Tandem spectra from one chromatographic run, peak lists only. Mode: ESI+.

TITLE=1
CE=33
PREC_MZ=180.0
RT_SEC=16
163.1: 100,
133.9: 87,
133.0: 82,
162.0: 36,
161.0: 22,
135.0: 22,
132.0: 12,
151.0: 11,
146.9: 9,
123.1: 5,
152.1: 5,
180.1: 4,
149.9: 3,
145.0: 3
$$$$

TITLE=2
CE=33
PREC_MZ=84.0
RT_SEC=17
83.8: 100
$$$$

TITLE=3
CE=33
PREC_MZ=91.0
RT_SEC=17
90.9: 100,
72.9: 14,
61.9: 6,
73.9: 3
$$$$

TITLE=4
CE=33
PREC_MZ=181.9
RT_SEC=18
134.0: 100,
133.0: 44,
135.0: 39,
164.0: 21,
163.3: 10,
136.1: 7,
165.0: 3,
162.0: 3,
161.0: 2
$$$$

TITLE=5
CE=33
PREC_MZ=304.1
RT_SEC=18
286.7: 100,
199.0: 16,
285.4: 2
$$$$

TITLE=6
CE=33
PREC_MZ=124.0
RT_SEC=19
107.0: 100,
123.9: 90,
67.9: 9,
106.0: 6,
95.0: 3
$$$$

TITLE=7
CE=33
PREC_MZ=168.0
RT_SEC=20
149.9: 100,
151.0: 39,
120.9: 26,
149.0: 24,
83.9: 20,
140.1: 16,
122.1: 13,
138.9: 11,
84.8: 7,
123.0: 5,
134.9: 5,
131.2: 2
$$$$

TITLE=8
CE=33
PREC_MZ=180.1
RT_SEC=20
134.0: 100,
133.0: 79,
163.1: 75,
135.1: 23,
161.9: 15,
161.0: 13,
132.1: 9,
151.0: 6,
146.8: 4,
123.0: 3,
180.1: 3,
152.0: 2
$$$$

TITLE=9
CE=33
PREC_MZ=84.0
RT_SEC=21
83.8: 100
$$$$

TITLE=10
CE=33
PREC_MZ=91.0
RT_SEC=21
90.9: 100,
72.9: 9,
61.9: 3
$$$$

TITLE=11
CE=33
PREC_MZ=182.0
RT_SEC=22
134.0: 100,
133.0: 52,
135.1: 43,
164.0: 25,
163.2: 9,
136.1: 5,
161.9: 4,
165.0: 3,
160.9: 3
$$$$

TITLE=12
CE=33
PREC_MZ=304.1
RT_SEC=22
286.9: 100,
199.1: 17,
285.6: 4
$$$$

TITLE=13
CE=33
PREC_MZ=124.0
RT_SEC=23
107.0: 100,
123.9: 89,
67.9: 9,
106.0: 7,
95.0: 3
$$$$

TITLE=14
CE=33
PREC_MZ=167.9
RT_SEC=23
149.9: 100,
150.9: 57,
149.0: 41,
83.9: 40,
120.9: 39,
140.1: 20,
139.0: 19,
122.0: 15,
84.9: 10,
135.0: 8,
123.0: 6,
131.9: 4,
131.0: 3,
107.0: 3
$$$$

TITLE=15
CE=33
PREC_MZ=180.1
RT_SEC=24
163.1: 100,
134.1: 92,
133.1: 62,
161.9: 27,
132.4: 26,
135.0: 22,
160.9: 18,
151.0: 8,
146.9: 5,
123.0: 5,
180.1: 4,
152.0: 4
$$$$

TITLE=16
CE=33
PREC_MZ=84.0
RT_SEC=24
83.8: 100,
73.9: 1
$$$$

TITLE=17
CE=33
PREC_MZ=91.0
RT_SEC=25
90.9: 100,
72.9: 8,
74.0: 2
$$$$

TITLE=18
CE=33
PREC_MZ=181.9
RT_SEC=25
134.0: 100,
133.0: 46,
135.0: 43,
163.9: 27,
162.9: 6,
136.1: 4,
161.9: 4,
165.0: 3,
160.9: 2
$$$$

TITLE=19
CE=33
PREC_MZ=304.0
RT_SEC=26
287.0: 100,
286.3: 20,
199.1: 20,
285.3: 2
$$$$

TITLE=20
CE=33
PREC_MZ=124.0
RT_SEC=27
106.9: 100,
123.9: 80,
67.9: 8,
95.0: 4
$$$$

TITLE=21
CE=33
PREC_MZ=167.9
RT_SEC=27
149.9: 100,
151.0: 57,
83.9: 36,
120.8: 35,
149.0: 34,
140.0: 20,
122.0: 15,
138.8: 12,
84.8: 9,
123.0: 6,
134.8: 6,
168.2: 4,
132.0: 2,
130.0: 2
$$$$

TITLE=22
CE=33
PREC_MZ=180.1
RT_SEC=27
163.0: 100,
134.0: 76,
132.9: 63,
135.0: 20,
161.9: 20,
160.8: 14,
132.0: 8,
151.0: 7,
123.1: 4,
146.9: 4,
152.0: 4,
180.2: 3
$$$$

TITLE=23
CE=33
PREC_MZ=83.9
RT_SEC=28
83.9: 100,
83.1: 3
$$$$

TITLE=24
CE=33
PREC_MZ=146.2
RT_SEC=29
129.0: 100,
71.9: 46,
74.9: 25,
112.0: 14,
146.0: 5,
57.8: 3,
127.0: 3,
128.0: 2
$$$$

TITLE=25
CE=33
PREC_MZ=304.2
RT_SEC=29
286.9: 100,
199.2: 16,
286.3: 13,
285.4: 2
$$$$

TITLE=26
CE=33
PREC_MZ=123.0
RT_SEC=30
104.8: 100,
122.9: 85,
103.9: 8,
94.9: 5,
78.9: 3,
93.9: 3,
106.1: 2
$$$$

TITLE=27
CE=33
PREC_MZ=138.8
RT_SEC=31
120.9: 100,
139.0: 35,
120.1: 33,
129.6: 10,
94.9: 8,
92.8: 7,
68.8: 6,
110.9: 6,
110.0: 6,
100.9: 5,
122.0: 4,
96.9: 3,
83.0: 3,
94.0: 3
$$$$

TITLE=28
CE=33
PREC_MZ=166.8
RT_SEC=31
148.9: 100,
134.9: 9,
120.9: 7,
166.9: 6,
139.0: 3
$$$$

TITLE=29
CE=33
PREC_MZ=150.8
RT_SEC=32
132.8: 100,
150.8: 9,
123.1: 2
$$$$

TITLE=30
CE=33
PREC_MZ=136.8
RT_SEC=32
137.0: 100,
117.8: 93,
92.9: 36,
108.9: 22,
89.9: 17,
118.9: 14,
107.9: 12,
88.7: 9,
90.8: 7,
94.9: 6,
104.0: 5,
81.0: 5,
107.0: 3,
102.9: 3
$$$$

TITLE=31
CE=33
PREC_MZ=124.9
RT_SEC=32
106.8: 100,
124.9: 83,
84.8: 38,
92.8: 11,
107.8: 7,
105.9: 7,
114.1: 5,
97.1: 4,
96.4: 4,
80.9: 4,
81.8: 4,
104.7: 2,
99.6: 2,
78.9: 2
$$$$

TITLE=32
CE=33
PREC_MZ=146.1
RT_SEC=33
128.9: 100,
71.8: 45,
74.9: 22,
112.1: 12,
114.8: 6,
146.1: 4,
57.9: 3
$$$$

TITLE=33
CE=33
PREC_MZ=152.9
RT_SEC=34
133.8: 100,
134.9: 47,
124.0: 9,
107.8: 6,
152.9: 6,
125.0: 3,
109.0: 3,
136.0: 3
$$$$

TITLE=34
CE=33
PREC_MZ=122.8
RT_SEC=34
104.9: 100,
122.9: 5
$$$$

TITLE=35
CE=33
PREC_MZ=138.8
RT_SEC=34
92.8: 100,
120.9: 46,
139.0: 39,
129.5: 14,
120.1: 13,
110.9: 10,
94.9: 10,
110.0: 8,
108.8: 6,
93.9: 4,
126.9: 4,
68.9: 3,
82.8: 3,
122.0: 3
$$$$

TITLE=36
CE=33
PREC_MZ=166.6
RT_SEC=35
148.0: 100,
134.7: 42,
149.1: 31,
139.0: 21,
123.1: 16,
137.9: 12,
133.8: 11,
119.9: 11,
120.9: 9,
157.1: 4,
152.9: 4,
122.2: 4,
84.7: 3
$$$$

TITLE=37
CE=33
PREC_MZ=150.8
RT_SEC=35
132.7: 100,
151.0: 7
$$$$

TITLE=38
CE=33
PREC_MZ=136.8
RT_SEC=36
137.0: 100,
117.8: 79,
118.9: 42,
93.0: 36,
109.0: 25,
89.9: 15,
88.8: 13,
95.0: 13,
91.0: 11,
104.9: 8,
100.1: 5,
103.9: 5,
80.9: 4
$$$$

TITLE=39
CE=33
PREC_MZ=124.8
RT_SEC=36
124.8: 100,
106.9: 71,
106.0: 23,
105.3: 6,
67.9: 3,
115.1: 2,
108.1: 2,
81.9: 1
$$$$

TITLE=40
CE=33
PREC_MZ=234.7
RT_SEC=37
215.9: 100,
217.1: 38,
189.0: 24,
234.8: 15,
207.1: 9,
187.9: 6,
203.0: 4,
163.0: 4,
202.0: 4,
184.2: 4,
205.9: 3,
160.9: 2
$$$$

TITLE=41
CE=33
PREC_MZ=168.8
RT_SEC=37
122.8: 100
$$$$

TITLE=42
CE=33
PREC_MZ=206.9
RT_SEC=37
122.9: 100
$$$$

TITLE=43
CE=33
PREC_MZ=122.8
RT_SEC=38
122.8: 100
$$$$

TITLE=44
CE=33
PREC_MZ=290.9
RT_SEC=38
206.9: 100
$$$$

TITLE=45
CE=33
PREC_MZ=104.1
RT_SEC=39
103.9: 100
$$$$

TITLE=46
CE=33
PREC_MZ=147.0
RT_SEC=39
130.0: 100
$$$$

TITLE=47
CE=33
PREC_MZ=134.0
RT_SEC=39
115.8: 100,
86.9: 35,
87.8: 28,
133.9: 6
$$$$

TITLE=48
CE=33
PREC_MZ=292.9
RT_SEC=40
147.0: 100,
129.9: 9,
105.9: 4
$$$$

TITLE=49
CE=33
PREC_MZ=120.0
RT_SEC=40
101.9: 100,
74.0: 86,
119.9: 58
$$$$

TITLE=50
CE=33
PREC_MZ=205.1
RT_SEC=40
187.0: 100,
170.1: 41,
186.1: 15,
169.3: 8,
187.9: 5
$$$$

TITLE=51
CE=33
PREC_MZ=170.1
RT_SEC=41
152.0: 100,
77.7: 80,
73.8: 26,
150.9: 16,
141.0: 15,
134.0: 8,
122.9: 6,
153.0: 5,
101.9: 4,
55.8: 4,
88.9: 3,
78.9: 3,
170.1: 3
$$$$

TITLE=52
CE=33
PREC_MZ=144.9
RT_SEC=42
127.0: 100,
96.9: 10,
84.9: 8,
99.0: 7,
126.1: 6,
72.8: 3,
145.0: 3,
98.0: 3,
108.9: 3,
69.0: 2
$$$$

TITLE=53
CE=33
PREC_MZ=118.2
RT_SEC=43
118.0: 100,
100.0: 85,
101.0: 11,
86.9: 8
$$$$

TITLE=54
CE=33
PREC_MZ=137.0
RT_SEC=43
119.0: 100,
90.9: 35,
109.0: 13,
108.3: 3,
136.9: 3
$$$$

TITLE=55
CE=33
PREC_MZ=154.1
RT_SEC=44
137.0: 100,
136.0: 10,
135.0: 5
$$$$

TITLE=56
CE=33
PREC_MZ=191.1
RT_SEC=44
173.0: 100,
174.2: 32,
61.9: 20
$$$$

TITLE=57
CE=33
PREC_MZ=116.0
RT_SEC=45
115.9: 100,
69.9: 34
$$$$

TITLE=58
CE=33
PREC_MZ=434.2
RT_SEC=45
417.0: 100,
255.1: 52,
416.2: 14
$$$$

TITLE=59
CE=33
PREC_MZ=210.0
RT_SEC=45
192.9: 100
$$$$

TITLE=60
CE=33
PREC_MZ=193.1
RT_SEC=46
147.0: 100,
156.8: 90,
175.0: 14,
164.9: 8,
139.0: 4,
129.0: 4,
174.3: 2
$$$$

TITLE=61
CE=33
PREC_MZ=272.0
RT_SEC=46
255.0: 100
$$$$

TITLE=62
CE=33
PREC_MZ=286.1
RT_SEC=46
123.9: 100,
251.3: 5,
268.9: 4
$$$$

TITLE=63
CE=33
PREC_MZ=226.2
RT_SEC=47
123.9: 100,
102.9: 21,
124.9: 6
$$$$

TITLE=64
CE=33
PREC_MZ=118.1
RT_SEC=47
100.9: 100,
117.9: 60,
100.0: 18
$$$$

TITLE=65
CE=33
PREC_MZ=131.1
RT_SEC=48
113.9: 100,
131.0: 19
$$$$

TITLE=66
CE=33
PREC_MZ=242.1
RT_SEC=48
223.9: 100,
224.9: 27,
189.0: 17,
207.1: 11,
206.4: 5
$$$$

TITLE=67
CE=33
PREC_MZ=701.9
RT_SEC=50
529.6: 100,
603.1: 30,
366.5: 23,
371.1: 22,
539.9: 22,
381.1: 21,
296.5: 19,
360.7: 19,
504.7: 18,
359.3: 13,
224.0: 12,
335.5: 6
$$$$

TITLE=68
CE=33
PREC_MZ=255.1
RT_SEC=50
123.0: 100
$$$$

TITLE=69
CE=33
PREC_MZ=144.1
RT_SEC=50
83.9: 100,
144.0: 34,
124.9: 4,
127.0: 2
$$$$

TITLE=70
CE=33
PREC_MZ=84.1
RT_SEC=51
83.9: 100
$$$$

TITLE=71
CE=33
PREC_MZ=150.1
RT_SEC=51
150.0: 100,
123.1: 7,
131.9: 5,
133.0: 3,
130.9: 2,
122.0: 2,
103.0: 1,
121.0: 1,
103.9: 1
$$$$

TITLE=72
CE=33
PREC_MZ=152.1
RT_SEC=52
134.8: 100,
122.9: 42,
134.0: 11,
124.0: 10,
133.0: 9,
152.1: 5,
109.0: 3,
104.9: 3
$$$$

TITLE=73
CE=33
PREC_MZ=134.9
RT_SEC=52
88.8: 100,
106.7: 39,
135.0: 23,
116.0: 12,
116.9: 11
$$$$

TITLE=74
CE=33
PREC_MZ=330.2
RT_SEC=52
295.0: 100,
258.9: 38,
312.8: 9,
277.1: 7,
240.9: 5,
163.0: 3,
312.1: 3,
217.1: 2
$$$$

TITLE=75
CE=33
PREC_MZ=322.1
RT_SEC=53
278.0: 100
$$$$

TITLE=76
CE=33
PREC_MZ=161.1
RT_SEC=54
130.0: 100,
161.0: 25,
131.0: 6,
143.0: 4,
144.1: 4,
132.0: 4,
133.0: 4,
118.1: 2
$$$$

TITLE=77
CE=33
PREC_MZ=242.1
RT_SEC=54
223.8: 100,
224.8: 22,
189.0: 11,
207.1: 7,
206.5: 5
$$$$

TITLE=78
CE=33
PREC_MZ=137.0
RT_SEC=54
136.0: 100,
137.0: 10
$$$$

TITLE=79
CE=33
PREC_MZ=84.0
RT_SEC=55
83.9: 100,
83.1: 1
$$$$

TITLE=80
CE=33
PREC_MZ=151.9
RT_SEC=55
135.0: 100,
152.0: 49,
123.0: 46,
134.2: 12,
133.0: 9,
124.1: 9,
110.0: 4,
108.9: 2
$$$$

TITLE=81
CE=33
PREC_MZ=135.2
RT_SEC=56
88.9: 100,
106.9: 31,
116.9: 19,
115.9: 14,
106.1: 4,
117.9: 3
$$$$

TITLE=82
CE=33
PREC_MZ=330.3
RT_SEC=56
295.0: 100,
258.9: 24,
313.1: 9,
312.4: 6,
276.9: 6,
135.9: 4,
162.9: 4,
241.1: 3,
198.1: 2
$$$$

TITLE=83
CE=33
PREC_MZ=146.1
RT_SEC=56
146.1: 100,
127.9: 84,
86.9: 46,
103.9: 46,
128.9: 37,
86.0: 15,
127.1: 15,
59.9: 6,
98.8: 2
$$$$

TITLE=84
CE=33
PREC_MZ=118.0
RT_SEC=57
71.9: 100,
117.9: 38
$$$$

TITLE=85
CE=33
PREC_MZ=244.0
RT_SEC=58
112.0: 100
$$$$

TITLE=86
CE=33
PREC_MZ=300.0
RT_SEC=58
265.0: 100,
282.8: 31,
281.2: 2
$$$$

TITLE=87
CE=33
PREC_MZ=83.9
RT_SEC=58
83.8: 100,
83.0: 2
$$$$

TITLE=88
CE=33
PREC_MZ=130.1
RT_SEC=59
130.0: 100,
84.9: 13,
112.0: 11,
111.0: 3,
83.9: 1,
74.0: 1,
113.0: 1,
66.9: 1,
82.9: 1,
102.0: 1,
85.9: 1
$$$$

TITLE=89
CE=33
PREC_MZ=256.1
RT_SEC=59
124.0: 100
$$$$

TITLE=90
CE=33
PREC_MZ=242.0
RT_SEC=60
224.9: 100
$$$$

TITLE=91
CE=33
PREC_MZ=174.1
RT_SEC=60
128.0: 100,
156.9: 4,
156.0: 3,
155.0: 2
$$$$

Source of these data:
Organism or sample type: Nicotiana tabacum
Material: leaf
Strain: White Burley
Method: LC-MS positive ion mode, Thermo LTQ
Dataset: M-CMV infected Nicotiana tabacum
